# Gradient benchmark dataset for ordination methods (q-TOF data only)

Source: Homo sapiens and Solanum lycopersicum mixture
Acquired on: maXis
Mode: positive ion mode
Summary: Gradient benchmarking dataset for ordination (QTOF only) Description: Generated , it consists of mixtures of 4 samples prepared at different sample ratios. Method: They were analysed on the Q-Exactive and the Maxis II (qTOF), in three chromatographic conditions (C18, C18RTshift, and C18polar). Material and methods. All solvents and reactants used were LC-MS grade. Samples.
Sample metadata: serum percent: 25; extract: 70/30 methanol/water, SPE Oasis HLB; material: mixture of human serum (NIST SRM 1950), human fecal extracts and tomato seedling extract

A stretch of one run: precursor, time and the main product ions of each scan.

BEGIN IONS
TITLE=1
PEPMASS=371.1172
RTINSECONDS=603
167.058 12
169.032 5
170.031 4
225.044 9
226.035 4
266.998 34
268.000 6
268.979 33
269.977 9
281.049 11
283.027 18
284.034 7
285.009 100
286.010 25
287.005 13
299.060 45
300.061 14
303.020 24
END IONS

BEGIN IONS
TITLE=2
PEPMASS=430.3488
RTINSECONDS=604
95.078 2
103.054 5
109.098 2
120.080 100
121.076 4
121.102 4
131.051 3
143.087 2
149.055 4
149.095 10
150.060 3
150.103 3
166.084 31
167.089 4
173.010 2
222.046 2
427.300 3
END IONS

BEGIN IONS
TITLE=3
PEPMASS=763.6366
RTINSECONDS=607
184.072 4
250.177 6
379.280 100
380.284 25
381.287 2
407.311 46
408.315 11
END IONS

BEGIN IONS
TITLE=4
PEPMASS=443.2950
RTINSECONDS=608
115.087 22
121.102 28
123.122 21
133.098 31
136.036 36
149.130 21
152.035 34
154.048 25
159.119 29
165.089 49
203.101 35
246.111 30
283.241 21
314.176 21
353.241 31
383.250 100
384.261 33
441.312 25
END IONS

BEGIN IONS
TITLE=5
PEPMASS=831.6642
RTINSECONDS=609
387.285 4
407.311 22
408.316 6
443.273 11
444.276 11
445.285 2
447.307 100
448.310 26
449.312 5
END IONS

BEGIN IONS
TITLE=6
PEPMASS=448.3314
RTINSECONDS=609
107.079 6
109.098 10
133.102 5
135.083 7
135.117 4
149.095 100
150.098 11
155.050 5
163.145 6
165.091 13
189.128 7
333.244 6
385.252 5
387.289 13
388.289 13
END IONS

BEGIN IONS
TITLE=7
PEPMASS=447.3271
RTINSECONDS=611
93.068 15
95.085 13
107.085 21
109.099 16
121.101 21
135.116 13
136.041 6
149.095 100
149.127 9
150.100 17
152.035 13
189.129 8
264.121 6
387.283 51
388.288 13
389.287 7
444.290 7
445.285 10
END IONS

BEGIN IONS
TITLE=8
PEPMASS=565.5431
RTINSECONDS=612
95.084 11
109.099 16
121.100 19
135.115 35
139.110 14
149.131 24
153.127 13
163.147 18
167.143 10
177.163 16
181.157 10
191.178 16
195.173 10
247.241 62
248.246 10
265.252 100
266.255 19
529.495 11
END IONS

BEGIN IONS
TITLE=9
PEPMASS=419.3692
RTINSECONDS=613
95.086 5
109.064 4
136.048 19
137.058 98
138.065 27
149.092 4
150.066 10
152.033 11
163.074 13
175.075 6
177.090 100
178.092 11
191.104 18
192.110 4
255.209 4
273.219 5
400.333 16
401.341 5
END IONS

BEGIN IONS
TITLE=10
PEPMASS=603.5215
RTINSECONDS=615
104.106 5
123.112 4
133.098 4
147.115 5
149.130 4
159.112 7
184.071 14
319.224 3
321.203 14
321.227 13
322.212 5
339.152 4
339.220 100
340.222 17
357.230 39
358.229 6
362.238 4
601.370 4
END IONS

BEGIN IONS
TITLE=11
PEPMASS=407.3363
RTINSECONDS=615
95.084 19
105.070 10
107.084 11
108.045 27
109.101 12
110.056 12
121.099 22
135.114 28
136.038 100
137.043 19
138.053 11
147.116 12
153.039 9
154.048 26
248.129 9
339.218 36
388.280 19
405.294 28
END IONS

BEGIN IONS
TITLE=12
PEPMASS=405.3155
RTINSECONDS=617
98.987 54
136.039 53
153.055 36
155.014 36
225.041 37
229.053 34
321.208 34
339.215 100
340.222 35
357.228 84
403.283 37
END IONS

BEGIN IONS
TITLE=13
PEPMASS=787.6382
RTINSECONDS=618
184.072 18
403.278 4
405.296 100
406.299 26
407.307 5
END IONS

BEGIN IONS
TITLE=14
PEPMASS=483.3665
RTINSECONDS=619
86.031 12
130.079 12
153.995 13
167.005 19
193.081 21
195.071 25
208.985 14
228.230 18
237.099 12
269.136 14
283.261 17
321.229 12
481.358 100
END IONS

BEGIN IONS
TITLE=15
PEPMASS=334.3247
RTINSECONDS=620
93.072 31
95.086 100
98.059 90
109.065 25
109.099 77
112.106 27
131.085 31
135.083 49
142.122 27
152.108 41
154.120 81
163.152 25
166.124 23
168.141 38
181.124 24
182.155 27
194.149 25
196.171 27
END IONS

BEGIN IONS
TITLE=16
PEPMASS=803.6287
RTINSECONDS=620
217.116 5
278.247 19
285.243 8
313.273 5
360.225 3
361.269 4
362.269 5
405.295 100
406.297 30
407.306 5
419.274 7
420.279 3
421.291 81
422.299 17
423.295 9
469.377 3
644.445 3
801.578 3
END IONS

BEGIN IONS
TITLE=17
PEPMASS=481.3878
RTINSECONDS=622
85.027 100
144.077 48
144.959 43
171.014 41
174.993 37
189.170 46
228.231 41
245.893 51
370.976 38
END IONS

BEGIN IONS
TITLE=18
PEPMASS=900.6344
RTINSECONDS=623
245.152 9
309.256 27
310.259 9
319.240 7
337.252 24
338.250 8
339.266 10
355.262 61
356.264 15
357.277 22
490.296 9
492.310 9
508.304 100
509.309 30
711.531 15
864.567 49
865.575 24
866.581 12
END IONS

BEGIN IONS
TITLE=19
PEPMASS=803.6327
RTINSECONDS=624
285.240 3
361.268 3
405.296 95
406.300 25
407.305 3
421.290 100
422.294 23
423.300 3
END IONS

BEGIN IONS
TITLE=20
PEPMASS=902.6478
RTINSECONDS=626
309.258 5
337.248 3
339.267 20
340.267 6
355.262 13
356.271 4
357.278 11
358.281 5
405.298 7
492.309 100
493.313 34
494.316 7
508.302 13
509.310 5
711.533 3
849.593 4
864.570 8
865.574 5
END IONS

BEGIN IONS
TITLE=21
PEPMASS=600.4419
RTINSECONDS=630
133.099 10
145.100 13
147.079 12
157.102 18
159.116 11
163.110 11
165.090 69
181.122 11
203.142 28
207.137 10
221.153 100
222.154 16
247.170 15
287.199 15
299.200 15
340.237 21
352.236 11
440.290 14
END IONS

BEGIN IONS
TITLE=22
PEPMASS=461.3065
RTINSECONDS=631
105.069 4
109.101 4
119.086 3
121.098 5
135.113 3
149.096 6
164.081 9
165.090 100
166.094 13
177.093 3
185.131 3
189.083 3
189.127 4
201.125 4
203.106 10
205.123 10
401.266 13
414.345 5
END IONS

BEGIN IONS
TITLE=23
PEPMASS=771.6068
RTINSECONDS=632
184.072 5
357.279 2
393.296 100
394.301 32
395.301 3
401.265 62
402.269 12
403.276 6
769.518 3
END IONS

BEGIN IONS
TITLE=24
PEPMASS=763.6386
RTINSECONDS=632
184.072 45
185.078 3
229.181 3
295.164 2
305.244 2
313.270 6
339.270 3
355.262 5
356.284 4
357.270 3
385.267 5
393.227 3
393.296 100
394.300 36
395.315 3
401.259 4
403.304 3
406.298 3
END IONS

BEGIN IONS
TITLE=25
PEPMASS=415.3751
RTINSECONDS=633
123.078 3
135.078 2
147.115 2
151.074 100
152.078 10
159.114 3
161.132 11
163.111 2
165.088 3
173.096 2
176.082 2
177.088 11
191.106 30
192.109 3
205.121 10
255.210 10
273.220 12
END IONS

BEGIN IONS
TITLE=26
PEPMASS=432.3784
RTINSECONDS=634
122.071 2
150.066 23
151.074 100
152.080 18
163.074 3
164.085 4
175.074 4
177.090 4
189.088 4
191.106 35
192.113 5
205.123 2
414.347 53
415.350 14
END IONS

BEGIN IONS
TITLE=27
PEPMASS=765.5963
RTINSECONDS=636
195.137 4
215.176 4
229.195 3
245.152 6
247.170 4
309.259 17
310.262 4
337.252 15
338.256 3
339.269 7
355.262 56
356.267 16
357.277 100
358.282 19
373.273 11
374.276 5
729.542 12
730.543 5
END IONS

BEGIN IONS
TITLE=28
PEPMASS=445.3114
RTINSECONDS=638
81.034 13
98.986 10
105.069 9
109.101 12
121.096 13
131.082 16
133.095 8
135.080 9
137.093 10
151.108 11
165.054 12
165.087 60
203.099 9
233.178 10
303.262 18
385.268 100
386.269 28
443.330 8
END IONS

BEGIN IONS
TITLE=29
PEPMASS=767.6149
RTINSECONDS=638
175.149 4
195.136 3
215.184 6
247.173 4
261.186 3
263.199 4
309.255 8
321.252 3
337.250 6
339.262 7
355.263 31
356.268 9
357.278 100
358.281 23
359.282 5
373.270 3
407.312 4
729.531 6
END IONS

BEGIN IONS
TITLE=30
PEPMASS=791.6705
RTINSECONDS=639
184.073 30
185.079 6
194.997 4
299.259 5
337.275 2
347.289 3
367.164 3
368.202 3
403.216 2
403.282 3
404.285 3
407.311 100
408.317 19
409.318 5
435.190 2
746.571 2
788.538 5
789.561 33
END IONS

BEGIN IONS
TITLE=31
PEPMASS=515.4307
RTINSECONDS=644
97.101 6
111.077 4
123.117 4
137.096 5
165.090 100
166.092 7
185.145 5
256.261 17
257.259 5
283.260 15
376.284 5
512.494 6
END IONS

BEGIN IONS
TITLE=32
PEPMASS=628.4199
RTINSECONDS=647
159.097 5
182.048 100
183.052 13
194.049 30
199.150 6
231.030 6
250.111 57
251.102 9
252.112 8
319.225 5
470.285 9
526.363 8
560.332 14
561.328 6
572.331 14
594.490 5
610.372 6
END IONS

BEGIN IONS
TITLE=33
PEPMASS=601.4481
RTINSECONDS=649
119.085 13
145.101 21
157.100 15
159.117 17
165.089 49
166.093 12
181.122 13
185.132 12
203.142 43
207.138 15
221.154 100
222.154 11
234.163 11
287.199 14
299.199 11
340.237 32
352.240 11
440.292 21
END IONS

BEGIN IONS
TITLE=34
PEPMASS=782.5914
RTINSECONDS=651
147.123 5
149.136 5
184.073 100
189.162 4
208.067 4
284.821 4
297.268 4
312.289 4
321.258 4
339.269 13
340.269 5
403.280 4
464.284 57
465.290 21
466.273 4
524.503 26
525.515 9
780.545 4
END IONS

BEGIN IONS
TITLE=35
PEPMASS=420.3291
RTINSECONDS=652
95.080 3
108.044 15
109.099 2
110.060 7
123.118 2
136.038 100
137.039 6
137.129 2
138.052 4
154.051 10
164.032 3
267.266 2
276.159 2
290.174 3
376.331 3
402.296 12
403.300 4
END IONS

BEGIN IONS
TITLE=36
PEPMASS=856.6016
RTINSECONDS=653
109.099 7
133.097 5
262.257 27
280.262 9
337.271 100
338.279 23
360.228 15
404.321 11
405.310 5
416.256 9
422.322 31
423.329 9
434.266 13
437.199 5
678.477 17
696.488 27
697.507 17
698.507 5
END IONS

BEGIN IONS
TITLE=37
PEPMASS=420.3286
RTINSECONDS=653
95.085 2
108.043 16
109.099 3
110.059 9
136.038 100
137.042 8
138.054 3
154.050 11
164.034 3
220.096 2
234.116 2
248.128 2
267.267 3
376.320 5
402.299 16
403.302 5
END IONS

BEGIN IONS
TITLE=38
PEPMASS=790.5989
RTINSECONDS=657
107.084 3
121.100 3
124.999 3
184.073 82
185.077 11
186.079 2
262.252 15
280.264 6
313.274 28
314.278 9
360.233 4
380.326 2
405.297 100
406.300 34
407.303 8
434.265 4
672.490 8
673.498 7
END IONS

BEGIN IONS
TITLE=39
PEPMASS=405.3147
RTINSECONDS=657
85.028 32
113.056 100
125.024 48
133.103 32
139.074 31
191.000 38
323.301 60
END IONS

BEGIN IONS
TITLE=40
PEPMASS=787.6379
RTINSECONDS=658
125.019 3
184.073 44
185.076 2
313.273 4
405.297 100
406.301 29
407.303 3
524.506 3
END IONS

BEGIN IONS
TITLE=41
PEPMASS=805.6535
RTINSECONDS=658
125.023 3
126.055 3
138.058 3
144.066 2
180.101 6
186.075 7
204.087 10
301.157 5
302.161 3
305.289 2
405.214 3
405.298 100
406.301 32
407.305 4
420.307 2
423.307 35
424.311 11
486.259 3
END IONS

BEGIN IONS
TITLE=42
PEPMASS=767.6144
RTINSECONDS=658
147.116 5
193.122 3
195.137 4
203.141 3
215.181 3
221.151 6
235.170 4
247.170 6
261.183 4
321.257 4
322.247 3
339.269 11
357.279 100
358.281 31
359.283 3
375.294 4
405.297 4
406.302 3
END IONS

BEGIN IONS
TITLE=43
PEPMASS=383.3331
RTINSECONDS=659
91.057 5
95.049 56
95.084 9
107.086 5
113.059 100
114.062 10
116.971 5
119.080 7
135.119 5
147.117 7
191.071 4
263.270 4
305.286 37
306.287 11
323.296 21
END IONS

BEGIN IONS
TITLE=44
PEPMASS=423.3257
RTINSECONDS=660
109.048 17
123.038 17
136.040 100
137.042 30
159.114 40
169.032 20
170.995 17
421.315 28
END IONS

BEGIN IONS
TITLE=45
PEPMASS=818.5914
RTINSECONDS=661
262.253 23
280.266 12
281.264 8
299.259 100
300.260 16
360.224 7
362.314 4
363.289 4
404.311 10
416.257 5
417.196 5
422.331 10
423.310 41
434.272 10
640.471 17
641.468 9
658.476 17
659.493 9
END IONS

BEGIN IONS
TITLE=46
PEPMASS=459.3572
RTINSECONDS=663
95.953 4
135.122 3
143.071 4
144.080 42
145.084 4
223.085 15
224.094 100
225.099 33
226.098 4
237.075 6
237.104 21
238.109 6
249.098 4
347.223 3
375.245 5
431.345 11
END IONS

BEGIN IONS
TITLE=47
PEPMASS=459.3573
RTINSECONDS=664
144.079 8
222.077 3
223.087 5
224.094 100
225.096 16
237.104 9
238.106 2
361.224 3
376.254 3
431.342 7
END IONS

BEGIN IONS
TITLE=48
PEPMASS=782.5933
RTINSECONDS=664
126.020 8
184.074 92
201.165 9
208.066 10
215.178 11
243.211 7
248.095 6
321.255 7
328.162 6
339.267 24
340.272 6
354.169 9
385.271 11
464.281 100
465.286 44
466.290 11
482.297 6
524.505 15
END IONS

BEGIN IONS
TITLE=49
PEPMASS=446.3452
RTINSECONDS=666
109.099 14
136.039 100
137.046 10
149.098 11
152.031 32
154.051 25
164.035 9
165.088 13
180.029 14
204.065 17
218.088 13
232.102 12
234.115 14
236.093 10
250.110 10
264.122 10
275.267 10
320.180 13
END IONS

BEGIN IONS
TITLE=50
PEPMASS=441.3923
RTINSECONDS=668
107.084 42
123.117 50
135.080 33
135.117 51
147.118 40
149.096 42
161.130 36
163.156 25
165.126 28
177.162 97
187.149 45
189.163 58
217.162 28
233.188 59
235.170 87
243.208 41
287.238 100
423.358 32
END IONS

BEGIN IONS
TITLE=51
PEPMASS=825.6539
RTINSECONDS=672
145.098 3
159.115 2
229.196 2
252.268 2
255.211 2
266.287 2
287.202 6
289.215 4
357.279 12
358.279 3
379.296 2
397.222 2
397.310 100
398.311 23
399.316 3
415.324 3
753.583 2
771.597 3
END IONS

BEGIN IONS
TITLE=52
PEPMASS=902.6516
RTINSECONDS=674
215.175 2
236.092 2
321.256 4
339.269 12
340.270 4
357.280 8
492.310 100
493.315 34
494.319 5
510.321 5
848.586 4
849.585 3
866.592 3
884.603 5
885.598 2
END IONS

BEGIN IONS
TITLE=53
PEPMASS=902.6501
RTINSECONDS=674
321.258 4
339.269 13
340.274 3
357.280 8
358.281 2
492.311 100
493.314 31
494.319 5
510.322 4
848.583 3
866.598 3
884.598 2
END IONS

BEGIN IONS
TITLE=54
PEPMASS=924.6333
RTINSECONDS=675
163.149 10
297.314 13
402.303 11
415.271 12
468.360 41
469.361 32
492.319 15
493.316 14
532.313 100
533.309 30
907.569 12
921.999 53
922.570 14
923.021 18
END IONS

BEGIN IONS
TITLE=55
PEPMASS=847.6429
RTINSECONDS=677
184.071 39
283.217 45
325.278 48
337.243 41
398.316 47
455.310 100
463.307 43
845.604 53
END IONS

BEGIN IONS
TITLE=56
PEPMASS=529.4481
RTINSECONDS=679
107.088 6
133.110 7
165.092 100
166.092 18
177.991 8
187.974 5
253.063 7
353.164 6
443.279 6
527.369 6
END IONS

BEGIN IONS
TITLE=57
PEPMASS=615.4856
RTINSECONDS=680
93.070 6
100.081 6
107.081 8
109.102 8
135.119 8
139.076 6
251.123 8
317.212 17
318.218 6
335.220 100
336.223 24
337.227 9
339.247 5
409.331 5
597.448 11
598.437 9
612.536 6
613.453 13
END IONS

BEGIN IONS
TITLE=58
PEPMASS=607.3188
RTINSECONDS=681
97.104 9
142.906 11
150.098 10
177.082 9
280.224 9
334.247 12
335.250 15
359.247 10
461.226 16
462.225 9
473.233 12
505.217 10
547.268 100
548.278 45
549.276 21
575.274 10
578.264 12
605.433 11
END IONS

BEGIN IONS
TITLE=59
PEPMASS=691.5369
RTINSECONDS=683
149.122 5
199.147 6
269.134 10
339.284 8
350.312 6
353.173 7
353.230 63
354.232 9
355.267 12
360.225 7
384.324 6
395.262 10
409.256 100
410.261 23
412.277 6
522.524 12
688.479 6
689.493 38
END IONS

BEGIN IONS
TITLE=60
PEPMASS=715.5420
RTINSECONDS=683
229.050 4
264.260 5
271.092 6
329.245 4
333.242 6
335.248 4
340.171 13
357.239 5
367.318 22
368.323 30
369.334 4
413.269 5
417.264 10
419.272 5
435.271 100
436.275 21
437.284 7
713.524 14
END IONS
